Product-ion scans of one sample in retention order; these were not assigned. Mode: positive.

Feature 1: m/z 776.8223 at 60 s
121.0284 11
126.0553 13
167.0338 24
179.0346 12
182.0460 8
186.0761 10
189.1238 7
196.0611 9
197.0454 21
201.1226 9
204.0871 19
214.0724 11
215.0559 7
229.1181 15
232.0831 10
256.0804 16
270.1458 11
274.0927 100
275.0954 18
292.1014 28
366.1409 9
399.1861 19
417.1973 12
498.2551 13
516.2662 22
517.2688 8
605.3135 36
606.3162 12

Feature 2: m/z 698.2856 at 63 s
121.0290 23
127.0577 12
138.0534 10
167.0328 26
168.0674 10
178.0519 10
179.0329 11
180.0311 10
186.0769 31
187.1434 21
196.0603 23
197.0460 34
203.1032 10
204.0884 26
215.0538 15
215.1389 13
216.0970 15
217.0804 18
234.1089 32
247.1141 10
256.0784 17
274.0923 100
275.0937 16
292.1017 50
366.1371 9
448.2348 28
495.1740 13
622.0355 9

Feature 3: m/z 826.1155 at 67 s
138.0536 6
167.0340 3
186.0770 4
188.0710 38
189.0704 4
204.0904 6
205.0609 3
205.0966 19
206.0810 3
206.1019 3
207.1010 5
274.0857 6
275.0914 3
292.1037 4
455.0913 3
477.9911 3
517.1284 3
523.1824 3
616.7159 3
622.0283 100
622.9659 3
623.0322 18
624.0340 5

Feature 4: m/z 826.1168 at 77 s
138.0547 3
146.0609 5
159.0881 3
175.0813 3
188.0720 40
189.0745 16
205.0970 13
206.1011 7
232.0792 3
235.1044 5
388.1590 3
464.6783 4
477.9850 5
539.9976 3
621.9495 8
622.0278 100
623.0342 18

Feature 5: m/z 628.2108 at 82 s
106.0661 37
128.0525 15
147.0928 20
151.0864 21
160.0412 41
174.0590 47
175.0861 29
176.0885 9
189.0678 24
191.0850 33
204.0891 14
209.0929 14
227.1201 11
250.0944 13
261.1060 22
262.0942 18
274.0930 15
278.1376 21
279.1149 30
290.0779 10
307.1113 66
308.1149 20
309.1113 12
324.1366 100
325.1399 14
368.1287 11
445.1170 10
625.0412 16

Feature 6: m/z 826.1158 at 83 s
138.0556 6
144.0885 3
146.0624 6
188.0711 52
189.0744 10
204.0818 3
205.0979 15
274.0958 5
324.1360 5
540.0095 9
622.0281 100
623.0298 15
624.0287 3

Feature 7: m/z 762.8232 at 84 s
121.0294 31
138.0536 16
151.0375 15
166.0493 14
167.0338 40
171.0754 15
172.0582 13
173.1336 13
179.0326 20
186.0771 35
189.0839 13
196.0628 21
197.0434 38
204.0853 29
215.0553 21
274.0906 100
275.0923 19
292.1013 35
324.1364 20
361.1706 13
366.1373 21
371.1904 16
377.2060 17
442.2280 18
460.2364 15
461.2410 14
577.3181 39
579.3354 16

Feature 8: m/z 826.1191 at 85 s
118.0659 4
138.0546 4
146.0621 6
188.0708 35
189.0741 14
205.0978 15
324.1385 3
539.9998 5
622.0290 100
622.9426 4
623.0287 15
624.0307 7

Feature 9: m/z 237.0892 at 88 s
92.0447 8
94.0654 6
96.0418 7
110.0257 6
110.0630 6
120.0447 100
121.0277 5
121.0515 11
122.0252 7
146.0629 6
162.0528 37
187.0985 8
208.0334 6

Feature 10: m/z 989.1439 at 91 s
106.0650 12
132.0826 5
134.0599 6
150.0589 3
151.0887 13
160.0430 4
174.0578 13
175.0853 19
176.0925 5
191.0837 16
204.0836 5
209.0921 12
261.1040 8
272.0709 3
274.0915 5
278.1353 3
279.1143 12
280.1211 4
306.1284 5
307.1118 41
308.1108 7
309.1122 5
324.1366 100
325.1373 21
326.1383 5
366.1378 4
368.1255 25
369.1273 4

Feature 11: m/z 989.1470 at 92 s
106.0664 8
138.0557 4
147.0905 5
151.0866 5
160.0436 9
174.0580 11
175.0871 22
186.0751 4
189.0699 8
191.0846 12
192.0675 6
204.0864 5
209.0910 5
261.1020 3
274.0907 3
278.1312 6
279.1163 13
306.1269 5
307.1111 38
308.1145 9
324.1378 100
325.1386 14
326.1310 6
333.0847 4
351.1019 4
366.1405 5
368.1258 25
369.1325 8

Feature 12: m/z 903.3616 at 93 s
106.0659 18
127.0382 16
138.0535 32
139.0525 10
144.0637 13
145.0502 15
163.0557 21
167.0351 14
168.0683 21
186.0777 35
203.1032 21
204.0874 100
205.0750 16
255.1084 16
273.1215 10
274.0917 24
307.1155 14
316.1842 11
324.1376 21
366.1433 21
368.1299 36
369.1264 12
473.2335 11
498.2391 10
570.7109 11
588.2985 22
589.2783 26
791.3776 34

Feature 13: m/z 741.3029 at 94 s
121.0273 15
166.0517 8
167.0348 20
168.0645 8
172.0620 7
179.0331 10
186.0766 12
189.0875 15
196.0622 11
197.0446 28
201.1241 9
204.0868 19
215.0569 10
217.1176 7
229.1181 17
232.0831 7
256.0797 14
274.0928 100
275.0955 10
292.1013 28
293.1053 7
306.1654 16
316.1483 12
417.1982 8
495.1805 11
528.2969 11
534.2756 40
535.2767 11

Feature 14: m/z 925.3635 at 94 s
126.0564 9
151.0857 9
160.0404 9
168.0650 15
174.0585 16
175.0595 9
175.0866 16
186.0772 32
191.0844 15
204.0862 51
217.1204 10
229.1212 10
232.0875 10
274.0923 44
279.1160 15
292.1007 19
306.1683 21
307.1098 37
308.1157 22
316.1473 13
324.1382 100
325.1435 25
366.1406 24
368.1297 34
516.2533 8
534.2736 50
535.2771 11
737.3539 15

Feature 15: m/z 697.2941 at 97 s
121.0276 18
126.0547 10
138.0562 12
144.0673 9
151.0393 15
167.0342 28
172.0603 11
179.0325 14
196.0593 9
197.0443 30
204.0866 38
214.0730 9
215.0569 14
219.1327 10
228.1351 16
232.0831 15
247.1109 15
256.0809 20
274.0934 100
275.0970 20
292.1025 22
315.1663 9
316.1310 13
329.1832 11
366.1415 10
428.2478 12
446.2580 13
449.2041 10

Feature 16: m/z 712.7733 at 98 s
121.0290 16
126.0555 25
138.0546 14
167.0341 40
168.0644 18
179.0336 48
182.0457 18
186.0770 30
196.0617 15
197.0454 17
201.1234 17
204.0868 46
205.0906 15
214.0696 14
215.0556 15
219.1350 24
256.0801 24
274.0908 100
282.1110 22
292.0982 21
300.1208 13
316.1042 92
317.1081 33
318.1269 13
334.1137 37
399.1870 16
435.2060 34
537.1923 17

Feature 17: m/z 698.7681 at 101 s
121.0279 13
126.0541 9
138.0551 8
166.0491 7
167.0341 20
179.0350 8
182.0454 6
184.0626 6
186.0767 19
196.0597 13
197.0458 21
203.1049 8
204.0874 23
215.0540 9
228.1335 12
232.0817 10
247.1120 17
256.0815 12
274.0925 100
275.0940 15
292.1017 30
316.1324 14
317.1359 6
334.1397 8
428.2502 9
446.2592 13
449.2061 15
495.1777 8

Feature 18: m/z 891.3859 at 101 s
126.0538 22
138.0553 19
139.0616 4
144.0663 22
168.0368 4
168.0659 16
186.0763 64
187.0823 5
197.0462 5
204.0870 100
205.0895 9
213.1204 4
274.0930 9
292.1015 6
324.1385 6
366.1395 42
366.1857 4
367.1427 9
375.1915 5
472.2402 59
473.2434 23
559.2697 12
583.3089 6
666.3437 5
684.3581 5
759.3856 42
760.3890 13
761.3900 4

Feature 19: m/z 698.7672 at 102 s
104.0529 7
121.0285 12
126.0549 12
138.0553 6
151.0383 8
167.0340 26
172.0607 7
179.0341 11
185.0922 8
186.0766 15
196.0606 11
197.0444 25
203.1049 7
204.0868 23
214.0716 8
215.0553 13
228.1335 7
232.0820 8
247.1108 15
256.0814 14
274.0922 100
275.0957 11
292.1026 25
316.1325 17
334.1421 7
428.2492 7
446.2570 10
449.2046 17

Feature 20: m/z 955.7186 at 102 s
100.0765 8
100.1148 9
121.0270 10
126.0551 14
138.0576 22
144.0647 11
145.0628 8
151.0382 7
167.0354 17
168.0652 12
186.0756 30
196.0623 11
197.0476 19
204.0868 64
214.0672 9
215.0556 7
232.0821 13
256.0807 15
274.0916 100
275.0953 18
276.0976 10
292.1026 39
316.1191 7
366.1393 30
495.1817 9
530.2871 8
657.2325 10
731.3133 8

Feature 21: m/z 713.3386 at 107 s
121.0288 17
126.0548 30
138.0545 17
144.0647 17
167.0331 43
168.0663 14
179.0344 15
183.1488 20
186.0769 40
196.0614 11
197.0444 37
204.0875 57
211.1444 30
214.0723 18
215.0553 16
232.0818 11
256.0810 11
274.0918 100
275.0938 25
292.1022 28
308.1974 16
421.2812 17
440.2490 12
537.3068 11
559.3062 21
650.3877 14
656.3604 47
657.3639 16

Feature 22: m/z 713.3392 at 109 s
106.0647 39
121.0295 49
126.0553 56
138.0553 25
144.0656 20
144.1000 16
160.0443 26
167.0349 43
168.0677 17
174.0545 30
179.0354 18
183.1507 24
186.0758 40
192.0486 20
197.0449 39
204.0875 47
211.1429 39
215.0528 17
232.0800 24
256.0832 22
274.0924 100
275.0949 25
292.1024 32
308.1951 17
350.1171 33
559.3054 15
656.3604 76
657.3609 25

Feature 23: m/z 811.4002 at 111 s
121.0284 10
126.0549 33
138.0552 16
144.0655 17
151.0401 7
167.0342 21
168.0654 11
179.0337 12
183.1487 10
186.0766 47
196.0608 8
197.0450 21
204.0874 67
211.1449 16
214.0722 9
215.0552 9
215.1388 28
256.0822 12
274.0920 100
275.0949 14
292.1032 27
308.1979 11
366.1384 11
409.2415 8
638.3513 7
733.4240 10
751.4335 23
752.4380 14

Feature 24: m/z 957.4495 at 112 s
121.0272 7
126.0555 6
138.0554 6
144.0655 4
167.0344 19
168.0671 3
179.0337 8
182.0461 4
186.0760 8
196.0617 5
197.0449 13
204.0877 28
211.1469 3
214.0704 6
215.0558 7
215.1403 7
232.0820 5
256.0818 8
274.0924 100
275.0956 14
292.1031 37
293.1057 5
295.0779 4
366.1389 5
495.1792 5
650.3851 4
751.4329 11
752.4353 4

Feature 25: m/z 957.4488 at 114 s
121.0298 9
126.0542 12
138.0536 6
154.0501 3
167.0349 15
168.0672 8
179.0346 12
182.0453 4
186.0763 14
197.0452 12
204.0874 29
211.1451 4
215.0575 5
215.1381 6
232.0809 5
256.0819 7
274.0923 100
275.0947 14
292.1035 34
293.1070 7
314.1714 4
366.1411 7
495.1760 7
496.1759 4
504.3138 3
638.3568 3
751.4351 10
752.4298 5

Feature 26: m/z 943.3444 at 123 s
114.0372 4
160.0434 100
161.0457 5
191.0815 12
337.2521 3
350.1166 37
351.1190 6
462.2664 21
463.2694 5
480.2755 10
481.2800 3
498.2865 5

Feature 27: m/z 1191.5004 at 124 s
337.2514 11
462.2669 100
463.2701 25
464.2672 8
480.2775 68
481.2805 19
482.2794 4
498.2876 62
499.2902 18
500.2898 5
516.2988 14
517.3015 5
1013.5771 10
1014.5823 7
1015.5764 3
1031.5887 12
1032.5906 8
1033.5927 4
1093.5333 4
1111.5447 9
1112.5454 5

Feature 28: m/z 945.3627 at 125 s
114.0356 4
126.0225 6
160.0425 59
161.0444 5
162.0375 4
191.0809 7
227.1457 4
319.2394 8
337.2505 18
347.1757 5
349.2001 4
350.1154 30
351.1170 11
351.2083 3
462.1779 3
462.2662 100
463.2706 27
464.2152 4
464.2634 8
480.2753 32
481.2788 13
482.2923 4
483.2852 3
498.2859 25
499.2906 4
500.2797 7
516.2977 6
698.4026 4

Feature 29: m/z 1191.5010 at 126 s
319.2391 3
337.2526 15
338.2570 5
462.2667 100
463.2714 39
464.2698 9
480.2770 98
481.2799 28
482.2799 10
498.2874 61
499.2910 16
500.2890 5
516.2977 14
517.3011 4
1013.5742 11
1014.5767 7
1015.5746 4
1031.5862 9
1032.5909 5
1033.5916 3
1111.5466 7
1112.5505 5

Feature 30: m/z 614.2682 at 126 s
126.0218 17
147.1186 4
159.1175 5
185.1337 3
199.1469 7
208.0648 9
209.1329 7
211.1472 4
213.1631 8
227.1426 17
227.1789 5
228.1448 4
241.1586 4
241.1952 6
319.2439 21
320.2443 4
324.1407 3
337.2513 52
338.2562 13
352.1585 3
354.1721 6
356.2688 4
462.2656 100
463.2697 35
464.2695 8
480.2749 15
481.2816 7
482.2770 5

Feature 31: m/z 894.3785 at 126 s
126.0214 12
131.0694 12
161.1329 15
209.1310 17
243.0842 13
299.1405 42
319.2394 18
337.2513 26
338.2501 13
338.2886 17
342.1393 11
351.2295 15
352.2379 13
355.2648 23
376.1477 12
381.1081 33
383.1179 13
456.2938 11
458.2388 15
462.2647 69
463.2715 25
464.2662 15
476.2447 24
480.2791 100
481.2808 36
494.2513 23
498.2846 12
567.3062 18

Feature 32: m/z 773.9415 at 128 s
126.0222 39
159.1173 6
161.1332 4
208.0641 3
319.2420 6
337.2520 19
338.2556 6
355.2620 14
356.2649 4
450.2665 4
462.2661 44
463.2693 14
464.2674 4
480.2765 100
481.2799 29
482.2772 8
498.2863 11
499.2909 3

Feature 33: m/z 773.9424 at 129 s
126.0221 49
159.1162 5
161.1326 5
175.1485 3
199.1475 3
208.0633 5
319.2411 8
337.2521 25
338.2562 7
355.2625 17
356.2659 6
450.2646 5
462.2662 53
463.2695 16
464.2668 4
480.2768 100
481.2795 29
482.2787 8
498.2860 13
499.2903 5

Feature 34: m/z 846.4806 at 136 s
126.0229 3
208.0657 4
213.1661 3
227.1441 7
267.1714 10
268.1756 3
285.1856 6
313.1798 4
319.2400 6
320.2481 4
331.1889 14
337.2491 30
338.2552 7
340.1664 4
352.1581 4
355.2683 3
366.1701 4
462.1997 6
462.2668 100
463.2688 27
464.2674 17
480.2769 40
481.2762 7
482.2774 6
498.2873 16
499.2889 5
516.2943 4

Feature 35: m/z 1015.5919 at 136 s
208.0664 3
319.2419 4
337.2530 19
338.2525 5
462.2666 100
463.2687 40
464.2709 12
465.2695 4
480.2766 43
481.2804 14
482.2748 4
498.2877 22
499.2890 7
500.2936 3
516.2941 9
517.2999 4

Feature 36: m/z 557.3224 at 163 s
85.0276 17
91.0531 16
95.0832 16
107.0849 20
121.1006 38
122.0278 25
130.0487 37
130.0853 20
133.1019 20
144.1016 18
145.1064 24
149.1343 17
157.0495 18
161.1330 15
164.0403 23
189.1694 35
191.1514 17
191.1777 21
215.1848 18
223.1355 14
246.1509 17
253.1925 22
335.2218 35
456.3179 15
506.3338 16
541.3470 18
555.3090 34
557.3267 100

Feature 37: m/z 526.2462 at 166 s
95.0840 6
107.0842 6
108.0869 5
114.0367 5
119.0871 6
126.0207 13
147.0807 6
151.1114 7
160.0428 8
161.1328 5
163.1124 5
178.0600 6
183.0677 7
191.0689 5
191.1438 5
197.0815 100
198.0852 12
205.0826 6
205.1578 5
219.1039 5
231.1005 11
233.1164 5
235.0978 6
237.1125 5
245.1203 6
259.0735 5
263.1242 9
285.1442 5

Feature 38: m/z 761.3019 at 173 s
184.0736 40
185.0764 3
241.1324 5
293.2132 4
299.1396 100
300.1429 17
301.1473 3
457.1597 14
458.1643 3
475.1706 60
476.1733 19
477.1753 4

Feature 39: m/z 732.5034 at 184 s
282.2785 15
283.2825 3
300.2898 23
301.2921 4
318.3005 100
319.3031 20

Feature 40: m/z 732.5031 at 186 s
184.0736 7
282.2808 16
283.2796 4
300.2884 28
301.2951 6
318.2999 100
319.3026 28

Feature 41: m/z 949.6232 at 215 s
104.1070 20
184.0738 40
185.0787 5
459.2514 4
460.2482 3
478.3286 6
496.3392 100
497.3424 31
498.3437 6
518.3212 6

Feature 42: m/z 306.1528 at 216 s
91.0531 31
102.0923 29
104.1054 15
124.9996 29
166.9902 17
181.0293 20
184.0730 26
212.2386 29
215.9150 15
218.2663 16
223.9993 20
231.9297 44
233.9285 21
239.9923 16
240.1001 19
254.9540 14
256.0235 100
257.0289 16
258.0007 16
258.0193 46
259.9995 33
272.9897 63
274.0366 39
274.9871 24
276.0116 15
284.0181 18
287.0088 15
291.0007 20

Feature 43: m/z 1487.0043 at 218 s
104.1069 9
184.0741 8
478.3292 3
496.3405 100
497.3438 22
498.3454 4
991.6710 49
992.6754 25
993.6772 7

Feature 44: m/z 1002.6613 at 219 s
104.1067 38
105.1103 3
184.0737 41
459.2482 25
460.2505 7
478.3274 8
496.3396 100
497.3422 31
498.3475 6
508.3432 4
510.3553 5
518.3217 73
519.3243 22
520.3250 5
991.6727 13
992.6700 9

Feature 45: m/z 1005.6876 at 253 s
104.1064 11
184.0738 100
185.0757 5
464.3159 4
482.3235 4
506.3575 4
524.3698 87
525.3726 25
526.2862 6
526.3772 3
546.3554 3

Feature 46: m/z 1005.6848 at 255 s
104.1066 20
184.0735 62
185.0760 9
341.3042 5
487.2802 3
506.3583 10
524.3706 100
525.3740 34
526.2932 3
526.3783 7
546.3492 4

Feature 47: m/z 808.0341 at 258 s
86.0860 6
87.0996 6
104.1077 66
105.1087 7
126.0191 4
146.9818 20
184.0750 42
185.0829 6
223.1507 4
274.9329 4
340.1596 4
341.3079 13
487.2801 100
488.1742 5
488.2829 28
489.2825 11
506.3666 6
543.3467 6
544.3679 5
546.3528 93
546.4292 5
547.2798 4
547.3573 22
548.3586 19
604.5439 4
627.5315 8
747.4980 6
752.4757 4

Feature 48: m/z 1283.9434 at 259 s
104.1065 12
184.0736 100
185.0783 10
186.0790 4
487.2794 5
506.3592 6
524.2842 4
524.3698 54
525.3710 18
546.3498 16
547.3492 3
760.5855 29
761.5036 4
761.5884 11
762.5975 8
863.6792 3
864.6990 3
1283.9482 15

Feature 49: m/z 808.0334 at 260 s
86.1009 4
87.1014 4
104.1063 44
127.0787 3
146.9809 9
184.0731 24
341.3036 9
342.3120 3
363.2925 3
487.2790 100
488.2846 16
489.2839 5
506.3607 4
543.3404 5
543.8558 3
546.3538 98
547.2488 4
547.2797 5
547.3533 32
548.3594 10
549.3583 4
627.5296 5
747.4932 4
752.5026 4

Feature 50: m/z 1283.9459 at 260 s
104.1070 10
184.0738 100
185.0783 7
198.0896 4
487.2779 7
524.3694 42
525.3741 12
526.3774 3
546.3491 9
547.3557 4
758.5665 5
760.5834 30
761.5903 12
762.5917 9
1283.9480 11

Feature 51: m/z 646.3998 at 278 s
165.0927 4
199.0232 15
469.3648 100
470.3684 40
471.3688 6
627.3896 4
646.3987 10

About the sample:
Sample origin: Mus musculus
Instrument: impact
Genotype: ApoE knockout
Material: feces
Study: ApoE-Knockout Mice Hypoxia Antibiotics
